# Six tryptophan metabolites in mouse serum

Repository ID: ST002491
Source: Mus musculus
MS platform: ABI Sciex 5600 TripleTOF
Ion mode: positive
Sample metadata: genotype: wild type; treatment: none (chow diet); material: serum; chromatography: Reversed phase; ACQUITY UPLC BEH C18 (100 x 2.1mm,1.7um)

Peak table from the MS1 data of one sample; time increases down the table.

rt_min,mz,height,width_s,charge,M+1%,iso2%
17.18,372.0994,1.2e3,10,-,-,-
17.18,338.3395,1.2e3,18,-,-,-
17.18,367.3342,1.1e3,18,-,-,-
17.18,775.5988,9.8e2,21,-,-,-
17.18,939.6865,9.5e2,21,-,-,-
17.18,506.2176,8.7e2,10,-,-,-
17.18,942.7068,8.6e2,16,-,-,-
17.18,475.3745,8.6e2,16,-,-,-
17.18,417.2928,8.3e2,18,-,-,-
17.18,717.4884,8.3e2,18,-,-,-
17.18,929.7251,8.1e2,8,-,-,-
17.18,546.3601,6.2e2,28,-,-,-
17.18,373.0968,6.0e2,44,-,-,-
17.18,639.4183,5.7e2,21,-,-,-
17.18,715.4656,4.5e2,65,-,-,-
17.18,186.2202,4.0e2,28,-,-,-
17.22,732.2386,2.7e3,21,1,26,-
17.22,710.1612,2.6e3,16,1,52,-
17.22,731.2401,2.3e3,34,-,-,-
17.22,371.0995,2.0e3,41,-,-,-
17.22,813.6054,1.7e3,13,-,-,-
17.22,419.3153,1.6e3,10,-,-,-
17.22,797.5779,1.5e3,13,-,-,-
17.22,658.4974,1.5e3,13,-,-,-
17.22,628.5368,1.5e3,16,-,-,-
17.22,746.5873,1.4e3,26,-,-,-
17.22,385.3423,1.3e3,18,-,-,-
17.22,716.5471,1.2e3,13,-,-,-
17.22,899.6827,1.2e3,21,-,-,-
17.22,715.5421,1.0e3,23,-,-,-
17.22,631.4846,9.7e2,54,-,-,-
17.22,353.1540,8.5e2,34,-,-,-
17.22,801.5787,7.3e2,10,-,-,-
17.22,666.4338,6.6e2,21,-,-,-
17.22,632.4905,6.5e2,16,-,-,-
17.22,909.5362,5.8e2,41,-,-,-
17.22,823.5315,5.5e2,18,-,-,-
17.22,437.2859,5.4e2,21,-,-,-
17.22,108.0797,4.7e2,73,-,-,-
17.22,700.4478,3.4e2,28,-,-,-
17.22,70.9909,3.0e2,34,-,-,-
17.27,309.1289,1.5e3,197,-,-,-
17.27,927.7164,1.2e3,54,-,-,-
17.27,579.5268,1.1e3,23,-,-,-
17.27,376.3138,1.0e3,13,-,-,-
17.27,813.5461,8.7e2,21,-,-,-
17.27,457.3567,8.6e2,26,-,-,-
17.27,409.2315,8.2e2,21,-,-,-
17.27,313.1425,8.0e2,26,-,-,-
17.27,446.1177,7.7e2,31,-,-,-
17.27,687.4686,7.1e2,21,-,-,-
17.27,591.4913,6.5e2,18,-,-,-
17.27,468.3727,5.8e2,52,-,-,-
17.27,817.6045,5.6e2,18,-,-,-
17.27,603.2875,5.0e2,34,-,-,-
17.27,535.3943,4.4e2,34,-,-,-
17.27,297.0819,4.1e2,16,-,-,-
17.31,706.4951,2.5e3,10,-,-,-
17.31,311.1496,2.4e3,8,-,-,-
17.31,678.4302,1.7e3,18,-,-,-
17.31,445.1167,1.3e3,70,-,-,-
17.31,564.3984,1.0e3,18,-,-,-
17.31,377.3194,5.1e2,16,-,-,-
17.31,789.5957,4.4e2,26,-,-,-
17.31,671.4835,4.0e2,10,-,-,-
17.35,445.3292,4.7e2,13,-,-,-
17.35,467.3095,4.5e2,10,-,-,-
17.35,546.3492,4.1e2,21,-,-,-
17.35,742.4522,3.5e2,34,-,-,-
17.35,371.0560,2.8e2,21,-,-,-
17.40,602.4110,2.2e3,18,-,-,-
17.40,318.6784,4.8e2,13,-,-,-
17.40,704.4713,2.1e2,18,-,-,-
17.44,401.3384,1.8e3,16,1,31,-
17.44,694.4590,1.5e3,10,1,49,-
17.44,562.4179,8.2e2,13,-,-,-
17.44,559.3897,5.9e2,10,-,-,-
17.44,339.1919,4.5e2,13,-,-,-
17.44,818.6157,3.9e2,18,-,-,-
17.44,545.3511,3.7e2,18,-,-,-
17.44,133.9283,2.1e2,13,-,-,-
17.48,381.2964,1.2e3,16,-,-,-
17.48,403.2790,4.8e2,16,-,-,-
17.53,548.2963,1.3e3,13,1,41,-
17.57,680.4430,4.8e2,21,1,59,-
17.57,495.3605,4.0e2,18,-,-,-
17.57,760.4967,3.8e2,21,-,-,-
17.57,371.3133,3.4e2,26,-,-,-
17.57,100.9553,3.0e2,41,-,-,-
17.61,429.3183,5.8e2,13,-,-,-
17.61,575.4973,3.8e2,18,-,-,-
17.70,349.2095,2.0e3,13,-,-,-
17.70,464.3830,1.6e3,10,-,-,-
17.70,221.1515,1.3e3,13,-,-,-
17.70,951.5545,1.2e3,10,-,-,-
17.70,343.1909,9.9e2,10,-,-,-
17.70,235.1667,8.5e2,13,-,-,-
17.70,236.1635,5.3e2,26,-,-,-
17.70,719.5619,4.7e2,39,-,-,-
17.70,439.3404,2.8e2,18,-,-,-
17.70,97.9989,2.8e2,44,-,-,-
17.70,128.9594,2.4e2,39,-,-,-
17.74,771.5682,1.6e3,21,-,-,-
17.74,603.5287,1.5e3,21,-,-,-
17.74,941.7004,1.5e3,10,-,-,-
17.74,413.2639,1.4e3,23,-,-,-
17.74,467.3681,1.3e3,10,1,26,-
17.74,397.1805,1.3e3,197,1,36,-
17.74,393.2942,1.2e3,23,-,-,-
17.74,762.5865,1.2e3,16,-,-,-
17.74,829.6110,1.2e3,18,-,-,-
17.74,243.8828,1.1e3,85,-,-,-
17.74,126.9601,1.1e3,194,-,-,-
17.74,925.7035,1.1e3,16,-,-,-
17.74,901.7023,1.1e3,13,-,-,-
17.74,620.4005,8.9e2,21,-,-,-
17.74,310.3193,8.8e2,8,-,-,-
17.74,645.4603,8.7e2,13,-,-,-
17.74,578.5186,8.6e2,26,-,-,-
17.74,385.2909,8.4e2,21,-,-,-
17.74,642.4139,8.1e2,13,-,-,-
17.74,675.4337,8.0e2,13,-,-,-
17.74,414.2664,8.0e2,18,-,-,-
17.74,639.4003,7.8e2,16,-,-,-
17.74,213.1082,7.8e2,192,-,-,-
17.74,734.4889,7.4e2,31,-,-,-
17.74,493.3855,7.4e2,18,-,-,-
17.74,799.5606,7.0e2,13,-,-,-
17.74,217.1031,7.0e2,109,-,-,-
17.74,399.2478,6.9e2,16,-,-,-
17.74,644.5271,6.6e2,16,-,-,-
17.74,98.9602,6.4e2,194,-,-,-
17.74,819.6274,6.1e2,26,-,-,-
17.74,776.6044,5.9e2,13,-,-,-
17.74,645.4196,5.7e2,23,-,-,-
17.74,741.9500,5.2e2,18,-,-,-
17.74,195.1000,4.6e2,122,-,-,-
17.74,249.1828,4.5e2,18,-,-,-
17.74,480.3320,4.3e2,39,-,-,-
17.74,310.1313,4.3e2,18,-,-,-
17.74,150.1262,3.6e2,44,-,-,-
17.74,145.9528,3.3e2,41,-,-,-
17.79,817.6022,1.3e3,13,-,-,-
17.79,353.1546,1.1e3,23,-,-,-
17.79,774.5838,1.0e3,18,-,-,-
17.79,436.3373,1.0e3,18,-,-,-
17.79,802.5879,8.9e2,18,-,-,-
17.79,628.5335,8.6e2,13,-,-,-
17.79,124.0856,8.5e2,124,-,-,-
17.79,469.1828,7.0e2,21,-,-,-
17.79,467.3109,7.0e2,10,-,-,-
17.79,712.6013,6.6e2,18,-,-,-
17.79,543.3944,5.9e2,31,-,-,-
17.79,803.6265,5.6e2,44,-,-,-
17.79,507.3643,5.1e2,16,-,-,-
17.79,245.8788,4.6e2,26,-,-,-
17.79,437.2364,4.5e2,28,-,-,-
17.79,485.2334,4.3e2,28,-,-,-
17.79,501.3303,4.2e2,28,-,-,-
17.79,621.2949,4.2e2,23,-,-,-
17.79,261.1279,4.1e2,18,-,-,-
17.79,122.9624,4.0e2,41,-,-,-
17.79,182.9602,4.0e2,106,-,-,-
17.79,723.6082,3.7e2,23,-,-,-
17.79,940.6836,3.6e2,23,-,-,-
17.79,491.3658,3.5e2,13,-,-,-
17.79,118.0849,3.2e2,47,-,-,-
17.83,705.4740,1.1e3,13,-,-,-
17.83,481.3412,4.0e2,26,-,-,-
17.83,691.4700,3.0e2,28,-,-,-
17.83,99.9679,2.8e2,39,-,-,-
17.83,138.9778,2.8e2,39,-,-,-
17.87,336.3236,2.9e3,21,1,28,-
17.87,83.9960,1.4e3,197,-,-,-
17.87,478.3244,4.7e2,13,-,-,-
17.87,605.5413,2.4e2,13,-,-,-
17.96,429.3182,8.7e2,39,-,-,-
17.96,662.4352,6.8e2,16,-,-,-
17.96,173.0769,2.4e2,31,-,-,-
18.00,331.6867,3.0e2,10,-,-,-
18.04,469.3128,1.0e3,18,-,-,-
18.09,437.0885,1.5e3,10,-,-,-
18.09,773.5840,1.4e3,23,-,-,-
18.09,813.6117,1.4e3,23,-,-,-
18.09,334.1616,1.0e3,16,-,-,-
18.09,703.5385,8.0e2,21,-,-,-
18.09,743.5703,7.1e2,57,-,-,-
18.09,759.5676,6.4e2,18,-,-,-
18.09,517.3810,5.9e2,21,-,-,-
18.09,673.4963,5.8e2,28,-,-,-
18.13,561.4836,2.6e3,10,-,-,-
18.13,211.1674,2.5e3,10,-,-,-
18.13,943.7141,2.4e3,13,-,-,-
18.13,785.5853,2.3e3,18,1,61,-
18.13,675.5109,2.2e3,13,1,42,-
18.13,341.1585,2.0e3,10,-,-,-
18.13,250.1761,2.0e3,16,-,-,-
18.13,649.4950,2.0e3,13,1,35,-
18.13,225.1830,2.0e3,10,-,-,-
18.13,325.2092,1.9e3,13,-,-,-
